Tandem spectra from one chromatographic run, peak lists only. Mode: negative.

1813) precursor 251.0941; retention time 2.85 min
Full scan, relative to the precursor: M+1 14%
mz <- c(129.039, 147.049, 43.000, 251.097, 131.053, 61.010, 99.024, 135.030, 59.014, 71.014, 85.012, 89.020, 101.020, 117.041, 161.049, 233.083, 41.001, 55.019, 73.026, 83.020, 85.026, 94.030, 115.019, 123.049, 135.040, 146.047, 191.042)
intensity <- c(100, 63, 34, 30, 8, 6, 6, 5, 3, 3, 3, 3, 3, 3, 3, 3, 2, 2, 2, 2, 2, 2, 2, 2, 2, 2, 2)

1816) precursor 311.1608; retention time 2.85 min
mz <- c(43.004, 235.151, 239.139, 59.015, 109.036, 147.044, 178.021, 195.150, 249.028, 250.076)
intensity <- c(100, 100, 100, 50, 50, 50, 50, 50, 50, 50)

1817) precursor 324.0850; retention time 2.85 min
mz <- c(161.008, 266.151, 311.287)
intensity <- c(100, 100, 100)

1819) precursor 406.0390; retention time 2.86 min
mz <- c(334.117, 134.047, 334.096, 369.952, 370.942, 230.048, 230.059, 258.916, 369.925, 370.055, 388.074)
intensity <- c(100, 67, 67, 67, 67, 33, 33, 33, 33, 33, 33)

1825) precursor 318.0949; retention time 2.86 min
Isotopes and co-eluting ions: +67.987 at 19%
mz <- c(74.027, 116.049, 142.068, 181.090, 187.058, 240.111, 256.149)
intensity <- c(100, 50, 50, 50, 50, 50, 50)

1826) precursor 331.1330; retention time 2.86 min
mz <- c(258.923, 74.024, 221.126, 111.048, 152.113, 232.915, 312.970, 41.998, 43.001, 100.007, 111.058, 135.046, 136.070, 146.052, 148.069, 164.097, 166.074, 188.107, 193.134, 214.910, 231.113, 240.893, 253.151, 259.919, 285.145, 287.082, 312.983)
intensity <- c(100, 21, 21, 10, 10, 10, 10, 5, 5, 5, 5, 5, 5, 5, 5, 5, 5, 5, 5, 5, 5, 5, 5, 5, 5, 5, 5)

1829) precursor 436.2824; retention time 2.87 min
mz <- c(78.957, 239.232, 140.018, 196.034, 204.061, 292.092, 311.171, 152.989, 157.045, 193.974, 229.133, 235.144, 239.239, 260.084, 299.148, 321.280, 401.052)
intensity <- c(100, 100, 67, 67, 67, 67, 67, 33, 33, 33, 33, 33, 33, 33, 33, 33, 33)

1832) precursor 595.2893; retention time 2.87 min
mz <- c(595.290, 464.306, 153.003, 142.964, 204.061, 435.226)
intensity <- c(100, 75, 50, 25, 25, 25)

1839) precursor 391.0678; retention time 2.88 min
mz <- c(163.008, 59.015, 131.059, 134.045, 147.049, 207.012, 216.086, 244.079, 372.942)
intensity <- c(100, 50, 50, 50, 50, 50, 50, 50, 50)

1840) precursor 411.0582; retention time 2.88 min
mz <- c(134.044, 218.998, 45.001, 116.922, 117.927, 141.015, 195.977, 201.002, 207.014, 243.086, 251.016, 275.008)
intensity <- c(100, 100, 50, 50, 50, 50, 50, 50, 50, 50, 50, 50)

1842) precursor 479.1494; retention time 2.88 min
mz <- c(344.097, 479.150, 283.262, 134.044, 253.212, 282.253, 107.038, 142.063, 214.029, 230.055, 254.212, 255.224, 273.956, 285.152, 314.082, 345.091, 461.135)
intensity <- c(100, 19, 13, 6, 6, 6, 3, 3, 3, 3, 3, 3, 3, 3, 3, 3, 3)

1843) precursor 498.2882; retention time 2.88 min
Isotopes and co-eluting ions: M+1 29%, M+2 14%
mz <- c(344.092, 206.021, 254.221, 346.039, 479.147, 481.096, 134.044, 195.007, 207.020, 282.246, 284.266, 326.063, 436.096, 462.083, 479.122, 479.282, 480.267, 481.117, 496.742)
intensity <- c(100, 24, 24, 24, 24, 24, 12, 12, 12, 12, 12, 12, 12, 12, 12, 12, 12, 12, 12)

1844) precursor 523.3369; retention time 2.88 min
mz <- c(498.287, 451.315, 134.050, 295.268, 499.285, 283.241, 327.223, 344.089, 388.146, 419.114)
intensity <- c(100, 63, 16, 16, 16, 8, 8, 8, 8, 8)

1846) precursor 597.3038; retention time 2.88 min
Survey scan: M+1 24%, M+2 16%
mz <- c(480.310, 152.995, 224.073, 238.995, 255.226, 283.248, 305.257, 437.256, 451.300, 478.280, 498.268, 559.242)
intensity <- c(100, 33, 33, 33, 33, 33, 33, 33, 33, 33, 33, 33)

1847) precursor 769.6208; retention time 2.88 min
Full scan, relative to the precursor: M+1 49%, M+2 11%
mz <- c(769.614, 597.297, 92.928, 94.923, 437.253, 719.430)
intensity <- c(100, 35, 17, 9, 9, 9)

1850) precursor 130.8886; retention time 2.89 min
mz <- c(130.889)
intensity <- c(100)

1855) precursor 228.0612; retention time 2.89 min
mz <- c(148.023, 114.040, 68.010, 75.942, 79.955, 96.020, 97.025, 119.035, 122.036, 126.003, 126.021, 139.986, 192.057)
intensity <- c(100, 67, 33, 33, 33, 33, 33, 33, 33, 33, 33, 33, 33)

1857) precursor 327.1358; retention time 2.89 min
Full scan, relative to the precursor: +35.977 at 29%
mz <- c(111.055, 135.053, 42.000, 57.035, 74.022, 56.051, 99.049, 99.081, 123.055, 134.039, 149.095, 160.971, 179.087, 281.152, 293.144, 309.987)
intensity <- c(100, 100, 67, 67, 67, 33, 33, 33, 33, 33, 33, 33, 33, 33, 33, 33)

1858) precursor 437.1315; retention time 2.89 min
mz <- c(204.061, 230.063, 152.996, 101.004, 113.071, 134.047, 147.040, 154.947, 165.059, 197.037, 204.071, 259.074, 264.026, 291.072, 401.058, 402.066)
intensity <- c(100, 100, 67, 33, 33, 33, 33, 33, 33, 33, 33, 33, 33, 33, 33, 33)

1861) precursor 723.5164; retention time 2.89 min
mz <- c(673.517, 723.510, 674.542, 152.993, 595.262, 595.297, 78.957, 283.257, 304.230, 417.229, 419.249, 508.314, 674.477)
intensity <- c(100, 21, 15, 10, 10, 10, 5, 5, 5, 5, 5, 5, 5)

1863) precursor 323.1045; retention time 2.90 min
mz <- c(113.038, 219.077, 129.035, 191.061)
intensity <- c(100, 100, 50, 50)

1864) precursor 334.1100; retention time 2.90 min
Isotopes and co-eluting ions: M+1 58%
mz <- c(204.037, 230.059, 101.007, 142.067, 186.055, 204.073, 261.925, 42.002, 44.997, 74.027, 75.005, 96.959, 141.017, 147.033, 158.059, 219.068, 259.919)
intensity <- c(100, 100, 67, 67, 67, 67, 67, 33, 33, 33, 33, 33, 33, 33, 33, 33, 33)

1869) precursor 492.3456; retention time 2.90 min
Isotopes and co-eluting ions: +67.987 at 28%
mz <- c(196.038, 224.063, 255.239, 283.260, 418.298, 418.315, 78.962, 134.049, 267.228, 281.248, 344.100, 419.129, 456.038, 474.036, 72.990, 78.953, 135.041, 140.008, 152.991, 267.069, 283.063, 284.093, 284.263, 285.069, 318.044, 318.874, 338.971, 345.096)
intensity <- c(100, 75, 75, 75, 75, 75, 50, 50, 50, 50, 50, 50, 50, 50, 25, 25, 25, 25, 25, 25, 25, 25, 25, 25, 25, 25, 25, 25)

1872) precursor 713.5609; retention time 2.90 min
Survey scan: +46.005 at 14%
mz <- c(713.552, 281.248, 509.278, 282.251, 661.523, 227.026, 510.290, 78.955, 152.989, 227.036, 245.053, 170.997, 435.258, 492.336, 661.548, 663.523, 696.146, 711.320)
intensity <- c(100, 70, 56, 9, 7, 5, 5, 4, 4, 4, 4, 2, 2, 2, 2, 2, 2, 2)

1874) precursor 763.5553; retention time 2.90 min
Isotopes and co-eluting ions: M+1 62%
mz <- c(713.559, 715.565, 689.551, 689.529, 715.531, 714.547, 687.534, 688.544, 716.573, 713.503, 714.588, 716.550, 763.546, 281.234, 509.259, 661.501, 688.574, 690.522, 707.350, 715.464, 716.513, 716.603)
intensity <- c(100, 40, 28, 15, 13, 10, 8, 8, 8, 7, 5, 5, 5, 3, 3, 3, 3, 3, 3, 3, 3, 3)

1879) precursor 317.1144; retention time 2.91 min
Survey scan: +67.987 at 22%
mz <- c(74.027, 207.120, 41.998, 111.058, 111.064, 131.061, 83.047, 85.041, 113.077, 116.925, 123.049, 138.092, 150.084, 178.090, 179.115)
intensity <- c(100, 75, 50, 50, 50, 50, 25, 25, 25, 25, 25, 25, 25, 25, 25)

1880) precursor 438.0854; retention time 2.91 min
mz <- c(134.044, 204.063, 230.076, 438.085, 98.025, 144.965, 271.137, 402.055)
intensity <- c(100, 100, 67, 67, 33, 33, 33, 33)

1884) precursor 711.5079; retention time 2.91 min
mz <- c(659.522, 661.527, 281.251, 506.311, 660.515, 661.490, 660.540, 168.046, 660.501, 659.436, 665.747)
intensity <- c(100, 51, 35, 25, 19, 19, 14, 9, 9, 5, 5)

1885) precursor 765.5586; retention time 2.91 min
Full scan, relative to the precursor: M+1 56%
mz <- c(715.558, 659.501, 713.567, 661.512, 506.308, 711.497, 711.538, 716.569, 506.330, 660.501, 662.514, 687.538, 689.533, 691.538, 711.290, 714.547, 715.524, 716.543)
intensity <- c(100, 68, 48, 21, 11, 11, 11, 11, 5, 5, 5, 5, 5, 5, 5, 5, 5, 5)

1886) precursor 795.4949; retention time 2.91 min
mz <- c(92.927, 715.550, 713.529, 94.923, 659.504, 759.455, 713.574, 714.551, 714.581, 715.528, 745.490, 745.552, 765.500, 765.551, 94.978, 506.311, 659.461, 660.511, 661.505, 716.565, 745.471, 759.470, 766.531)
intensity <- c(100, 27, 19, 15, 11, 11, 8, 8, 8, 8, 8, 8, 8, 8, 4, 4, 4, 4, 4, 4, 4, 4, 4)

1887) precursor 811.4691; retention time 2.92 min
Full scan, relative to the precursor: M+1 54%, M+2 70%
mz <- c(108.903, 795.629, 795.609, 687.531, 715.550, 92.928, 110.900, 685.539, 687.564, 713.522, 713.559, 715.588, 745.513, 761.478, 795.486, 795.510, 94.926, 685.362, 737.497, 738.505, 743.600, 745.544, 759.436, 761.439, 765.523, 795.359, 795.446, 796.513)
intensity <- c(100, 57, 48, 39, 29, 19, 19, 19, 19, 19, 19, 19, 19, 19, 19, 19, 10, 10, 10, 10, 10, 10, 10, 10, 10, 10, 10, 10)

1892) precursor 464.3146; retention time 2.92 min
mz <- c(464.309, 436.282, 196.042, 78.958, 224.067, 375.236, 140.009, 204.061, 239.230, 259.077, 393.232, 436.305, 134.044, 135.048, 168.035, 168.044, 197.971, 239.250, 241.118, 264.044, 267.237, 267.258, 267.271, 303.968, 403.262, 428.248, 436.317, 437.268)
intensity <- c(100, 37, 24, 21, 16, 12, 8, 8, 8, 8, 8, 8, 4, 4, 4, 4, 4, 4, 4, 4, 4, 4, 4, 4, 4, 4, 4, 4)

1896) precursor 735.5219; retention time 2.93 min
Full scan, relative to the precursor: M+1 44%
mz <- c(687.542, 685.528, 688.541, 686.522, 168.041)
intensity <- c(100, 27, 6, 4, 1)

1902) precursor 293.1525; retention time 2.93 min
mz <- c(190.980, 192.042)
intensity <- c(100, 100)

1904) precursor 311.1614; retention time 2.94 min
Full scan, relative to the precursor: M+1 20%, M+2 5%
mz <- c(42.004, 133.019, 164.075, 235.140, 311.166, 41.996, 71.020, 74.020, 110.061, 111.056, 116.050, 122.099, 134.021, 135.043, 147.032, 151.063, 164.989, 175.089, 178.114, 178.126, 221.059, 225.072, 250.085, 294.036)
intensity <- c(100, 100, 100, 100, 100, 50, 50, 50, 50, 50, 50, 50, 50, 50, 50, 50, 50, 50, 50, 50, 50, 50, 50, 50)

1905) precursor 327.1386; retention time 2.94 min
mz <- c(74.021, 74.029, 41.998, 57.031, 111.060, 123.059, 134.050, 154.955, 191.112, 281.164, 42.999, 92.927, 99.995, 113.071, 123.947, 125.068, 150.048, 161.067, 179.123, 239.080, 247.070, 268.037)
intensity <- c(100, 100, 67, 67, 67, 67, 67, 67, 67, 67, 33, 33, 33, 33, 33, 33, 33, 33, 33, 33, 33, 33)

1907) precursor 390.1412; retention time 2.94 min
mz <- c(235.142, 299.154, 203.093, 261.085, 74.025, 158.059, 166.130, 217.101, 217.145, 230.072, 344.108, 43.002, 78.953, 111.056, 123.079, 125.071, 127.086, 142.065, 157.078, 163.006, 164.075, 199.084, 230.053, 233.132, 235.162, 242.175, 261.096, 267.168)
intensity <- c(100, 80, 60, 60, 40, 40, 40, 40, 40, 40, 40, 20, 20, 20, 20, 20, 20, 20, 20, 20, 20, 20, 20, 20, 20, 20, 20, 20)

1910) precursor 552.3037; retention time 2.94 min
mz <- c(327.229, 303.224, 552.302, 283.248, 450.298, 121.104, 242.075, 255.240, 483.281, 492.327, 515.991, 134.044, 168.037, 196.033, 224.063, 242.090, 258.910, 259.235, 283.217, 328.228, 355.264, 378.991, 450.278, 464.082, 478.314, 492.355, 500.108, 522.276)
intensity <- c(100, 72, 57, 43, 43, 29, 29, 29, 29, 29, 29, 14, 14, 14, 14, 14, 14, 14, 14, 14, 14, 14, 14, 14, 14, 14, 14, 14)

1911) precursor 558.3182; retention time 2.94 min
mz <- c(506.318, 281.246, 508.343, 283.262, 303.238, 282.249, 283.239, 327.219, 355.264, 500.281, 152.997, 224.065, 242.075, 304.232, 333.275, 391.120, 492.321, 500.246, 507.333, 522.288, 540.982, 552.283, 552.329)
intensity <- c(100, 77, 75, 40, 40, 30, 30, 20, 20, 20, 10, 10, 10, 10, 10, 10, 10, 10, 10, 10, 10, 10, 10)

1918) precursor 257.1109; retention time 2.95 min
mz <- c(214.054, 137.018, 162.046, 112.036, 119.035, 146.033, 173.046, 190.034, 234.152, 257.111)
intensity <- c(100, 37, 18, 9, 9, 9, 9, 9, 9, 9)

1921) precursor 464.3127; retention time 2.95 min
mz <- c(464.309, 436.290, 196.042, 78.960, 224.067, 140.009, 168.044, 267.269, 142.974, 152.998, 195.976, 239.230, 239.243, 270.146, 437.254, 134.044, 172.098, 197.967, 224.086, 230.057, 267.228, 329.102, 330.099, 331.086, 375.220, 379.103, 393.240, 398.207)
intensity <- c(100, 29, 22, 11, 9, 7, 7, 7, 4, 4, 4, 4, 4, 4, 4, 2, 2, 2, 2, 2, 2, 2, 2, 2, 2, 2, 2, 2)

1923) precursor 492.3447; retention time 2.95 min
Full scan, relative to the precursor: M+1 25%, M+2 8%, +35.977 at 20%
mz <- c(492.342, 253.216, 196.038, 481.244, 224.071, 284.266, 78.958, 267.232, 295.307, 338.979, 403.259, 419.111, 456.020, 464.321, 481.262, 134.046, 152.993, 193.974, 198.947, 199.963, 224.945, 255.069, 255.239, 256.221, 281.237, 318.887, 331.104, 394.113)
intensity <- c(100, 11, 8, 8, 6, 6, 4, 4, 4, 4, 4, 4, 4, 4, 4, 2, 2, 2, 2, 2, 2, 2, 2, 2, 2, 2, 2, 2)

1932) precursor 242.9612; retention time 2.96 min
mz <- c(110.024, 41.995, 59.017, 78.955, 82.023, 131.062, 159.057, 180.940)
intensity <- c(100, 50, 50, 50, 50, 50, 50, 50)

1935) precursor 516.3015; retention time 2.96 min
mz <- c(464.309, 224.069, 181.048, 197.965, 303.231, 392.288, 454.132, 466.310)
intensity <- c(100, 6, 3, 3, 3, 3, 3, 3)

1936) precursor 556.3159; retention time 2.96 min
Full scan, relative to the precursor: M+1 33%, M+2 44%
mz <- c(506.314, 281.253, 464.315, 224.071, 282.253, 78.963, 168.046, 242.073, 279.233, 331.239, 466.304, 507.304, 507.323)
intensity <- c(100, 78, 12, 7, 7, 2, 2, 2, 2, 2, 2, 2, 2)

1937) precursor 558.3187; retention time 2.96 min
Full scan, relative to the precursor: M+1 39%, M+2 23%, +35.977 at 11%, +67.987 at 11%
mz <- c(506.321, 281.241, 508.340, 508.359, 283.262, 282.256, 303.231, 507.317, 168.043, 224.067, 329.173, 391.131, 464.321, 466.310, 500.262, 504.741, 556.342, 558.319)
intensity <- c(100, 96, 30, 24, 22, 13, 9, 9, 4, 4, 4, 4, 4, 4, 4, 4, 4, 4)

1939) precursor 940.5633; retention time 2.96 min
mz <- c(659.512, 940.551, 660.504, 660.544, 168.039, 368.880, 506.295, 657.424, 657.460, 709.493, 710.474)
intensity <- c(100, 28, 8, 3, 1, 1, 1, 1, 1, 1, 1)

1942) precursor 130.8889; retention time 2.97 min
mz <- c(59.013, 130.887)
intensity <- c(100, 100)

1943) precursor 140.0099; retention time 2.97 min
mz <- c(41.997)
intensity <- c(100)

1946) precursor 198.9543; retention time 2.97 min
mz <- c(119.035, 43.000, 163.040, 92.023, 116.931, 120.041, 162.936, 180.942, 120.019, 137.934, 162.037, 164.838)
intensity <- c(100, 64, 15, 10, 10, 10, 10, 10, 5, 5, 5, 5)

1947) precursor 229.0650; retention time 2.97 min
mz <- c(46.994, 42.001, 41.996, 57.974, 74.019, 78.955, 91.053, 100.007)
intensity <- c(100, 50, 25, 25, 25, 25, 25, 25)

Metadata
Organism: Homo sapiens
Acquired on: ABI Sciex 6600 TripleTOF
Strain: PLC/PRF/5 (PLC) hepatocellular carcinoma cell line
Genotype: wild type
Material: Cultured cells
Sample: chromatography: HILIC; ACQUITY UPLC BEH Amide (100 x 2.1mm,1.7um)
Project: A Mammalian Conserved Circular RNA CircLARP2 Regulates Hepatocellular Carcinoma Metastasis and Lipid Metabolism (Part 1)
